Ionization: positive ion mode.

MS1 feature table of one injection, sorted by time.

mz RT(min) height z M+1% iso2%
305.403 3.11 4.9e3 - - -
548.051 3.11 1.4e4 - - -
243.206 3.11 1.2e4 - - -
547.800 3.11 1.1e4 2 85 -
726.342 3.11 1.1e4 2 81 -
498.232 3.11 9.9e3 2 54 -
663.977 3.11 9.6e3 3 89 -
498.481 3.11 9.4e3 - - -
730.065 3.11 4.8e3 3 152 -
940.511 3.12 3.5e4 1 47 12
680.360 3.12 3.1e4 1 33 7
470.984 3.12 2.6e4 - - -
481.750 3.12 1.3e4 2 69 -
962.494 3.12 8.2e3 1 61 -
272.936 3.12 6.9e3 - - -
526.769 3.12 6.6e3 - - -
984.474 3.12 6.4e3 - - -
461.752 3.12 6.2e3 - - -
321.500 3.12 5.9e3 3 63 -
503.734 3.12 5.2e3 - - -
471.487 3.12 5.1e3 - - -
489.737 3.13 4.0e4 2 63 -
472.263 3.13 1.4e4 - - -
793.440 3.13 1.1e4 1 39 -
527.022 3.13 8.8e3 2 42 -
527.271 3.13 7.4e3 - - -
456.753 3.13 7.4e3 - - -
500.725 3.13 6.3e3 - - -
912.500 3.13 2.4e4 1 48 11
475.729 3.13 2.2e4 2 56 -
317.491 3.13 1.3e4 3 49 -
467.743 3.13 9.6e3 2 56 -
567.281 3.13 8.7e3 - - -
361.708 3.14 1.9e4 2 41 -
567.273 3.14 8.0e3 1 41 -
726.331 3.14 8.1e3 3 106 -
696.435 3.14 6.6e3 - - -
713.421 3.14 5.9e3 - - -
545.255 3.15 1.5e4 - - -
545.005 3.15 1.2e4 2 86 -
273.166 3.15 1.1e4 - - -
652.689 3.15 4.8e3 - - -
229.139 3.15 1.3e4 - - -
112.978 3.15 1.3e4 - - -
156.043 3.15 7.8e3 2 19 -
239.088 3.16 2.1e4 - - -
600.000 3.16 1.2e4 3 92 -
450.504 3.16 7.5e3 - - -
450.262 3.16 7.1e3 - - -
217.107 3.16 6.4e3 - - -
394.196 3.16 1.7e4 - - -
229.142 3.16 1.2e4 - - -
255.945 3.16 1.1e4 - - -
237.002 3.16 5.2e3 - - -
383.166 3.17 5.1e3 - - -
272.936 3.17 6.5e3 - - -
569.274 3.18 2.1e4 3 95 -
638.258 3.18 9.7e3 2 62 -
619.287 3.18 9.1e3 2 70 -
425.842 3.18 5.8e3 - - -
630.275 3.18 5.6e3 - - -
612.881 3.19 8.8e3 2 50 -
397.233 3.19 6.0e3 - - -
477.306 3.19 8.2e3 2 54 -
565.294 3.19 6.0e3 - - -
564.791 3.20 1.9e4 - - -
564.539 3.20 1.6e4 - - -
581.326 3.20 1.3e4 2 58 -
565.034 3.20 1.2e4 - - -
452.033 3.20 1.2e4 - - -
582.317 3.20 1.1e4 3 95 -
451.834 3.20 1.1e4 - - -
621.275 3.20 7.6e3 3 115 -
533.268 3.20 6.1e3 3 86 -
564.786 3.20 1.9e4 - - -
608.626 3.20 1.8e4 3 105 -
912.429 3.20 1.6e4 2 101 -
690.707 3.20 8.4e3 3 111 -
452.233 3.20 8.3e3 - - -
752.375 3.20 6.6e3 3 132 -
466.211 3.20 6.3e3 - - -
466.459 3.20 5.2e3 - - -
720.845 3.20 5.1e3 - - -
671.047 3.21 5.0e3 3 110 -
430.244 3.21 3.5e4 1 21 -
503.788 3.21 1.2e4 - - -
503.536 3.21 1.1e4 2 74 -
278.211 3.22 5.7e3 - - -
680.827 3.22 4.8e3 2 86 -
272.933 3.23 6.6e3 - - -
576.325 3.23 2.4e4 - - -
576.071 3.23 1.7e4 2 78 -
689.900 3.23 8.4e3 2 64 -
576.825 3.23 8.1e3 - - -
618.970 3.23 6.1e3 - - -
767.760 3.23 5.4e3 3 144 -
441.840 3.23 5.0e3 3 71 -
431.709 3.24 2.3e4 2 50 -
791.417 3.24 9.1e3 2 55 -
791.669 3.24 6.7e3 - - -
633.547 3.24 7.9e3 - - -
671.845 3.25 6.2e3 2 70 -
239.969 3.25 6.0e3 - - -
622.349 3.26 4.0e4 2 58 -
633.340 3.26 1.7e4 2 55 -
427.882 3.26 1.6e4 3 67 -
641.321 3.26 1.3e4 1 29 -
203.063 3.26 1.0e4 1 16 -
733.066 3.26 7.2e3 3 128 -
601.218 3.26 6.6e3 - - -
278.211 3.27 8.6e3 - - -
718.025 3.27 8.5e3 3 130 -
236.999 3.27 5.0e3 - - -
272.936 3.27 7.3e3 - - -
177.954 3.27 5.3e3 - - -
718.369 3.28 9.5e3 3 68 -
553.782 3.28 7.9e3 2 36 -
553.531 3.28 7.0e3 2 76 -
641.812 3.29 1.3e4 2 66 -
440.863 3.29 8.0e3 3 55 -
677.329 3.30 3.4e4 2 65 -
464.538 3.30 1.1e4 3 69 -
696.301 3.30 5.6e3 2 76 -
299.112 3.30 3.6e4 1 14 -
471.943 3.30 5.9e3 3 81 -
732.386 3.30 5.6e3 - - -
774.349 3.31 2.9e4 1 35 -
425.628 3.31 2.8e4 2 33 -
643.255 3.31 1.9e4 1 29 -
796.330 3.31 1.8e4 1 35 -
812.296 3.31 1.4e4 1 40 -
398.665 3.31 1.3e4 2 61 -
557.303 3.31 1.1e4 3 85 -
417.637 3.31 1.0e4 2 51 -
596.333 3.31 7.8e3 3 91 -
572.221 3.31 7.7e3 - - -
512.765 3.31 7.0e3 - - -
487.994 3.31 6.8e3 - - -
487.747 3.31 6.3e3 - - -
596.666 3.31 6.2e3 3 65 -
512.514 3.31 6.1e3 2 67 -
649.994 3.31 5.4e3 3 108 -
667.347 3.31 5.1e3 2 53 -
645.658 3.31 1.6e4 3 104 -
744.866 3.31 1.3e4 - - -
910.053 3.31 1.1e4 - - -
819.049 3.32 1.8e4 - - -
744.778 3.32 1.6e4 - - -
909.941 3.32 1.3e4 - - -
744.957 3.32 9.1e3 - - -
666.858 3.32 7.4e3 1 37 -
910.272 3.32 7.0e3 - - -
909.826 3.32 9.7e3 3 100 -
819.352 3.32 8.6e3 - - -
569.811 3.32 8.3e3 - - -
591.643 3.32 7.8e3 3 98 -
682.708 3.32 7.3e3 - - -
996.504 3.32 5.7e3 - - -
752.399 3.32 5.0e3 2 58 -
769.342 3.33 3.7e4 - - -
743.394 3.33 2.4e4 3 123 -
650.979 3.33 1.6e4 - - -
766.778 3.33 1.5e4 - - -
620.013 3.33 1.5e4 3 109 -
651.136 3.33 1.4e4 - - -
185.114 3.33 1.2e4 - - -
712.086 3.33 1.1e4 - - -
905.921 3.33 1.0e4 - - -
712.228 3.33 8.3e3 - - -
906.101 3.33 7.6e3 - - -
566.327 3.33 6.7e3 2 76 -
569.309 3.33 6.2e3 - - -
664.613 3.33 6.1e3 - - -
772.602 3.33 5.6e3 - - -
604.629 3.33 5.1e3 - - -
769.523 3.33 2.3e4 - - -
505.153 3.33 1.4e4 1 20 35
830.673 3.33 1.3e4 - - -
939.736 3.33 1.2e4 - - -
651.289 3.33 7.9e3 - - -
849.862 3.33 5.6e3 - - -
906.284 3.33 5.0e3 - - -
689.020 3.34 2.3e4 3 116 -
611.977 3.34 1.7e4 3 106 -
772.784 3.34 7.8e3 - - -
526.505 3.34 6.1e3 2 84 -
701.665 3.34 5.6e3 3 111 -
725.732 3.34 5.5e3 - - -
762.709 3.34 5.5e3 3 98 -
779.706 3.34 6.1e3 - - -
240.150 3.35 1.6e4 1 19 -
272.933 3.35 6.4e3 - - -
846.068 3.35 2.9e4 - - -
857.469 3.35 6.6e3 - - -
846.170 3.36 3.0e4 - - -
846.271 3.36 2.1e4 - - -
939.853 3.36 1.9e4 3 88 -
339.837 3.36 1.1e4 3 49 -
370.505 3.36 6.0e3 3 60 -
939.956 3.36 2.5e4 - - -
